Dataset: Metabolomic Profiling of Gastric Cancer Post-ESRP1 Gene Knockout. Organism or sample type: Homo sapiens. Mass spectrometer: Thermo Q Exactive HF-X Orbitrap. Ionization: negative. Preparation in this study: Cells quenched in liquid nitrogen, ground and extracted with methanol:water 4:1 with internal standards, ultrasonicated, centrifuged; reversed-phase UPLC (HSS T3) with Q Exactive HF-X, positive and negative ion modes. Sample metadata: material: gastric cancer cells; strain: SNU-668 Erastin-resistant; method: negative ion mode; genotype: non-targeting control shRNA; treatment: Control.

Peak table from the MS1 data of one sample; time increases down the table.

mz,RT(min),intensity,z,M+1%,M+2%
96.9210,1.13,1.6e6,-,-,-
89.0076,1.13,8.4e5,-,-,-
168.8354,1.13,3.4e5,-,-,-
268.8008,1.13,3.1e5,-,-,-
130.0500,1.14,2.6e6,-,-,-
80.9738,1.15,2.9e6,-,-,-
90.0267,1.15,1.9e6,-,-,-
226.0068,1.15,3.0e5,-,-,-
231.0982,1.15,4.0e5,-,-,-
108.9009,1.16,2.9e6,-,-,-
89.0395,1.16,7.2e5,-,-,-
96.9870,1.16,4.4e5,-,-,-
131.0452,1.16,1.3e6,-,-,-
119.9460,1.16,9.6e5,-,-,-
121.9430,1.16,3.1e5,-,-,-
131.0816,1.17,8.2e5,-,-,-
89.0079,1.18,8.4e5,-,-,-
146.9651,1.18,2.8e5,-,-,-
128.9586,1.18,1.1e6,-,-,-
90.9864,1.19,6.2e5,-,-,-
198.0742,1.19,9.1e5,-,-,-
145.0609,1.19,7.6e5,-,-,-
234.0385,1.19,4.8e5,-,-,-
333.0938,1.20,8.8e5,1,15,-
188.0453,1.20,5.1e5,-,-,-
104.9528,1.21,2.0e6,-,-,-
242.1007,1.21,7.9e5,1,10,-
157.0110,1.22,2.6e6,-,-,-
201.0375,1.22,2.5e6,1,7,-
115.0198,1.22,2.8e5,-,-,-
118.9297,1.22,1.1e6,-,-,-
168.8569,1.22,3.1e5,-,-,-
170.9435,1.23,3.4e5,-,-,-
164.9563,1.23,2.1e6,-,-,-
148.9792,1.23,1.3e6,-,-,-
128.9586,1.23,1.3e6,-,-,-
174.0013,1.23,9.3e5,-,-,-
133.0133,1.24,1.0e6,-,-,-
180.9303,1.24,4.7e5,-,-,-
120.9267,1.24,4.2e5,-,-,-
